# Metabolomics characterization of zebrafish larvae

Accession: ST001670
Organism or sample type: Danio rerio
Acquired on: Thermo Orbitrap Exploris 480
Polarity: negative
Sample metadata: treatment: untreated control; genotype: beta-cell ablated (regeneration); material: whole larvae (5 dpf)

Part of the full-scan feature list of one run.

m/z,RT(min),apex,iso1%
93.021,0.18,6.2e4,-
126.965,0.35,4.0e5,-
93.021,0.35,7.0e4,-
126.965,0.52,4.2e5,-
120.032,0.52,1.8e5,-
93.021,0.52,8.9e4,4
120.032,0.60,1.7e5,-
93.021,0.60,8.1e4,-
126.965,0.77,4.4e5,-
120.032,0.84,1.8e5,-
126.965,1.03,4.5e5,-
92.012,1.03,1.3e5,-
117.020,1.03,7.3e4,-
121.033,1.08,2.4e5,-
227.073,1.08,6.7e4,-
121.030,1.09,4.1e5,8
153.869,1.09,8.3e4,-
86.025,1.09,7.0e4,-
203.905,1.09,6.7e4,-
98.025,1.09,6.6e4,-
161.045,1.09,6.6e4,-
117.019,1.09,6.3e4,-
157.123,1.11,1.1e5,-
87.045,1.11,6.8e4,-
119.035,1.12,5.4e5,-
238.870,1.12,1.9e5,-
237.871,1.12,1.8e5,-
282.252,1.12,1.5e5,-
227.202,1.12,1.5e5,18
91.004,1.12,1.3e5,-
88.004,1.12,9.7e4,-
105.019,1.12,9.7e4,-
253.217,1.12,9.3e4,-
199.170,1.12,7.7e4,-
279.233,1.12,6.6e4,26
115.076,1.12,6.4e4,-
265.075,1.13,3.7e5,10
182.989,1.13,2.8e5,-
339.796,1.13,2.1e5,-
85.004,1.13,2.0e5,-
336.796,1.13,1.8e5,-
179.038,1.13,1.6e5,-
234.872,1.13,1.6e5,-
159.939,1.13,1.2e5,-
832.607,1.13,1.0e5,-
380.842,1.13,9.8e4,-
846.622,1.13,9.0e4,50
341.796,1.13,7.9e4,-
297.244,1.13,7.5e4,-
150.042,1.13,6.6e4,-
96.009,1.13,6.0e4,-
140.986,1.14,4.2e5,-
172.958,1.14,2.8e5,-
238.913,1.14,9.9e4,-
259.819,1.14,6.3e4,-
642.092,1.15,1.2e5,49
132.900,1.17,1.0e5,-
119.017,1.17,7.6e4,-
162.982,1.17,6.8e4,-
171.103,1.17,6.4e4,-
85.004,1.18,4.4e5,-
88.004,1.18,2.4e5,-
169.834,1.18,1.9e5,-
118.918,1.18,1.7e5,-
120.032,1.18,1.6e5,-
382.843,1.18,1.2e5,-
376.844,1.18,7.1e4,-
340.796,1.19,4.4e5,-
160.935,1.19,4.0e5,-
338.795,1.19,3.4e5,-
93.009,1.19,2.6e5,-
239.871,1.19,1.2e5,-
284.953,1.19,6.0e4,-
126.965,1.20,4.0e5,-
337.796,1.20,3.1e5,-
334.798,1.20,2.7e5,18
342.798,1.20,1.8e5,19
242.873,1.20,1.2e5,-
165.023,1.20,1.1e5,-
379.843,1.20,9.7e4,-
174.982,1.20,9.4e4,-
381.843,1.20,6.3e4,-
202.091,1.20,6.2e4,-
132.868,1.20,6.0e4,-
384.845,1.20,5.9e4,-
95.025,1.22,1.9e5,-
167.837,1.22,1.6e5,-
171.832,1.22,1.1e5,-
188.952,1.22,6.7e4,-
85.004,1.25,5.9e5,-
114.935,1.26,1.4e5,-
304.979,1.28,7.8e4,-
112.986,1.29,4.9e5,-
186.031,1.31,2.4e5,-
187.024,1.31,1.2e5,-
241.031,1.31,8.0e4,-
79.031,1.33,1.6e5,-
115.040,1.33,6.5e4,-
103.015,1.33,6.2e4,-
118.927,1.34,8.0e4,-
244.985,1.34,6.2e4,-
79.030,1.39,3.9e5,-
88.004,1.41,3.4e5,-
236.953,1.44,2.6e5,-
112.986,1.45,4.4e5,-
88.004,1.45,3.9e5,-
173.004,1.45,1.5e5,-
195.906,1.45,1.1e5,12
80.002,1.45,6.8e4,-
117.929,1.49,3.0e5,-
171.027,1.50,1.3e5,-
118.927,1.51,8.4e4,-
92.928,1.51,6.3e4,-
117.929,1.55,3.1e5,-
109.986,1.55,1.4e5,-
202.965,1.56,1.2e5,-
102.010,1.57,1.5e5,-
118.927,1.60,7.7e4,-
117.929,1.62,2.8e5,-
103.015,1.62,7.0e4,-
88.004,1.64,3.6e5,-
83.025,1.65,6.0e4,-
130.957,1.66,1.0e5,-
153.992,1.67,2.4e5,-
208.935,1.67,1.4e5,-
118.927,1.67,7.8e4,-
149.995,1.67,6.4e4,-
175.001,1.67,6.0e4,-
145.973,1.68,1.6e5,-
284.522,1.68,9.4e4,32
210.932,1.68,7.3e4,-
232.925,1.68,6.4e4,-
160.999,1.72,7.9e4,-
272.024,1.73,7.4e4,-
829.607,1.75,1.4e5,-
165.023,1.75,1.3e5,-
88.004,1.76,3.7e5,-
332.174,1.76,3.7e5,-
298.943,1.76,3.0e5,-
339.182,1.76,1.1e5,-
254.961,1.76,9.9e4,-
325.668,1.76,9.3e4,-
463.051,1.77,3.1e5,-
296.119,1.77,1.0e5,-
416.995,1.78,6.1e5,22
426.055,1.78,3.0e5,-
79.958,1.78,9.1e4,-
210.064,1.79,3.6e5,-
337.075,1.79,1.7e5,-
95.025,1.81,3.3e5,-
148.953,1.81,1.2e5,-
98.949,1.81,1.2e5,-
135.042,1.81,8.3e4,-
112.052,1.81,7.5e4,-
126.965,1.82,5.0e5,-
120.032,1.82,2.7e5,-
203.558,1.82,2.5e5,-
738.472,1.82,1.3e5,-
203.057,1.83,4.7e5,-
279.163,1.83,2.7e5,-
243.567,1.83,1.5e5,-
77.015,1.83,1.2e5,-
337.205,1.84,5.5e5,-
623.344,1.84,3.1e5,-
262.096,1.84,2.8e5,-
393.172,1.84,2.5e5,-
637.360,1.84,2.4e5,-
310.947,1.84,2.4e5,-
321.211,1.84,2.2e5,-
307.065,1.84,1.9e5,-
511.183,1.84,1.7e5,-
215.038,1.84,1.7e5,-
252.073,1.84,1.4e5,-
525.325,1.84,1.1e5,-
393.105,1.84,1.1e5,-
160.893,1.84,1.1e5,-
367.231,1.84,9.5e4,-
283.110,1.85,5.9e5,-
323.169,1.85,4.0e5,-
279.127,1.85,3.2e5,-
301.112,1.85,3.1e5,-
381.232,1.85,3.0e5,-
168.989,1.85,2.9e5,-
209.085,1.85,2.5e5,-
425.258,1.85,2.1e5,-
266.588,1.85,2.0e5,-
379.156,1.85,2.0e5,-
179.883,1.85,2.0e5,-
245.049,1.85,2.0e5,-
183.012,1.85,1.3e5,-
262.019,1.85,1.2e5,-
77.793,1.85,8.8e4,-
147.019,1.85,8.5e4,-
189.041,1.87,5.4e5,25
309.153,1.87,4.6e5,-
316.040,1.87,3.7e5,-
441.252,1.87,2.9e5,-
379.089,1.87,1.2e5,-
379.061,1.87,1.2e5,-
256.086,1.87,1.0e5,-
188.002,1.87,7.3e4,-
295.138,1.88,2.5e5,-
254.080,1.88,1.1e5,-
183.005,1.88,8.3e4,-
269.122,1.89,6.7e5,15
242.069,1.89,3.4e5,-
172.992,1.89,1.9e5,-
93.021,1.89,1.4e5,-
292.029,1.90,6.5e5,-
483.151,1.90,6.1e5,29
311.133,1.90,5.4e5,17
247.072,1.90,5.0e5,36
355.195,1.90,4.5e5,-
495.315,1.90,3.6e5,38
281.143,1.90,3.5e5,-
507.315,1.90,3.0e5,-
307.159,1.90,2.9e5,-
255.106,1.90,2.3e5,-
305.024,1.90,2.2e5,-
307.040,1.90,2.1e5,-
499.310,1.90,2.0e5,-
469.136,1.90,2.0e5,-
485.280,1.90,1.8e5,-
146.908,1.90,1.5e5,-
841.529,1.90,1.3e5,-
203.002,1.90,1.3e5,-
404.284,1.90,9.4e4,-
497.294,1.90,9.3e4,-
462.268,1.90,8.5e4,-
495.279,1.90,7.7e4,-
161.894,1.90,6.9e4,-
411.221,1.90,6.2e4,-
178.880,1.91,6.3e5,-
236.096,1.91,4.9e5,-
511.274,1.91,3.6e5,37
410.238,1.91,2.2e5,40
394.170,1.91,2.1e5,-
378.174,1.91,2.1e5,-
377.256,1.91,1.6e5,-
199.881,1.91,1.5e5,-
159.897,1.91,1.2e5,-
391.272,1.91,1.1e5,-
436.253,1.91,1.0e5,-
793.529,1.91,6.5e4,-
161.045,1.91,6.3e4,-
375.241,1.91,6.1e4,-
158.901,1.92,3.6e5,-
180.879,1.92,2.3e5,-
240.064,1.92,2.1e5,-
384.222,1.92,1.9e5,-
252.573,1.92,1.7e5,46
428.963,1.92,1.5e5,-
266.024,1.92,1.5e5,-
512.331,1.92,1.1e5,-
211.054,1.92,1.1e5,-
394.206,1.92,8.2e4,-
293.107,1.92,6.8e4,-
233.057,1.92,6.2e4,-
227.057,1.94,1.8e5,39
155.906,1.94,1.3e5,-
245.565,1.94,8.2e4,-
182.033,1.94,7.8e4,-
185.082,1.94,6.4e4,-
352.136,1.95,6.6e5,20
386.237,1.95,6.2e5,21
382.206,1.95,4.8e5,21
390.268,1.95,4.7e5,-
253.112,1.95,4.3e5,-
509.259,1.95,4.1e5,30
380.190,1.95,3.8e5,25
374.237,1.95,2.4e5,-
220.049,1.95,2.1e5,-
392.154,1.95,1.7e5,-
406.206,1.95,1.5e5,-
350.175,1.95,1.5e5,-
416.284,1.95,1.4e5,-
249.153,1.95,1.3e5,-
524.305,1.95,1.3e5,-
418.263,1.95,1.3e5,-
321.220,1.95,1.1e5,-
251.096,1.95,8.6e4,-
255.070,1.95,8.6e4,-
370.206,1.95,8.5e4,-
352.158,1.96,4.6e5,15
269.131,1.96,4.1e5,-
323.150,1.96,3.5e5,15
213.964,1.96,3.4e5,-
513.289,1.96,3.0e5,26
450.232,1.96,2.7e5,36
428.247,1.96,2.4e5,-
434.294,1.96,2.3e5,-
323.187,1.96,1.8e5,-
369.174,1.96,1.5e5,-
366.138,1.96,1.2e5,-
368.190,1.96,1.1e5,-
432.279,1.96,1.1e5,-
372.222,1.96,1.1e5,-
281.575,1.96,9.4e4,-
384.185,1.96,8.6e4,-
338.143,1.96,7.9e4,-
381.136,1.96,7.8e4,-
368.154,1.97,7.4e4,-
279.160,1.98,2.3e5,-
452.247,1.98,1.3e5,-
239.096,1.98,8.9e4,-
865.502,2.00,5.9e5,62
454.227,2.00,5.4e5,27
340.122,2.00,4.3e5,17
349.061,2.00,4.1e5,23
390.232,2.00,2.7e5,-
316.159,2.00,2.4e5,-
213.041,2.00,2.4e5,27
769.529,2.00,2.0e5,49
404.248,2.00,2.0e5,-
342.138,2.00,1.5e5,-
406.100,2.00,1.3e5,-
420.279,2.00,1.2e5,-
242.855,2.00,1.1e5,-
255.124,2.00,9.8e4,-
420.115,2.00,8.4e4,-
188.952,2.00,6.6e4,-
424.216,2.01,4.7e5,25
88.004,2.01,4.6e5,-
326.143,2.01,4.2e5,-
249.032,2.01,3.2e5,-
406.263,2.01,2.5e5,-
426.232,2.01,1.9e5,24
257.176,2.01,1.6e5,-
378.102,2.01,1.3e5,-
214.010,2.01,1.3e5,-
795.545,2.01,1.2e5,-
360.128,2.01,1.1e5,-
346.112,2.01,9.4e4,-
490.296,2.01,7.2e4,-
377.220,2.01,7.2e4,-
227.038,2.01,7.2e4,-
339.145,2.01,6.9e4,-
380.714,2.02,6.3e5,-
316.122,2.02,5.7e5,18
314.107,2.02,4.8e5,-
379.155,2.02,1.2e5,-
337.740,2.02,1.2e5,-
402.232,2.02,1.2e5,-
422.201,2.02,1.2e5,-
406.227,2.02,1.0e5,-
434.257,2.02,8.8e4,-
268.040,2.02,8.5e4,-
91.004,2.02,8.3e4,-
247.810,2.02,8.2e4,-
203.075,2.02,7.2e4,-
255.087,2.03,5.6e5,13
316.739,2.03,4.2e5,-
213.022,2.03,3.0e5,-
227.830,2.03,2.9e5,-
362.201,2.03,2.8e5,-
188.986,2.03,2.2e5,-
318.737,2.03,2.0e5,-
277.144,2.03,1.6e5,-
427.032,2.03,1.5e5,-
375.563,2.03,1.1e5,-
448.274,2.03,8.3e4,-
245.804,2.03,8.3e4,-
129.056,2.03,6.0e4,-
300.127,2.04,6.6e5,-
357.174,2.04,6.0e5,20
376.216,2.04,4.6e5,-
392.248,2.04,3.7e5,28
426.196,2.04,2.4e5,22
104.043,2.04,1.6e5,-
295.122,2.04,1.5e5,-
224.836,2.04,1.3e5,-
266.009,2.04,1.1e5,-
247.028,2.04,8.6e4,-
297.137,2.04,8.5e4,-
410.164,2.04,7.4e4,-
114.934,2.04,6.7e4,-
376.566,2.05,4.9e5,-
288.128,2.05,4.4e5,14
230.013,2.05,2.9e5,-
206.033,2.05,2.9e5,-
374.201,2.05,2.9e5,26
376.065,2.05,2.7e5,-
468.242,2.05,2.3e5,-
325.166,2.05,2.2e5,30
398.201,2.05,2.0e5,-
312.091,2.05,1.8e5,-
134.047,2.05,1.1e5,-
500.105,2.05,1.1e5,-
396.185,2.05,8.9e4,-
259.599,2.05,7.8e4,-
283.155,2.05,6.2e4,-
314.939,2.06,1.9e5,-
651.201,2.06,1.8e5,-
230.578,2.06,1.2e5,-
342.228,2.06,8.5e4,-
126.031,2.08,2.4e5,-
349.939,2.08,2.3e5,-
498.006,2.08,1.5e5,-
466.227,2.08,9.7e4,-
185.118,2.08,8.2e4,-
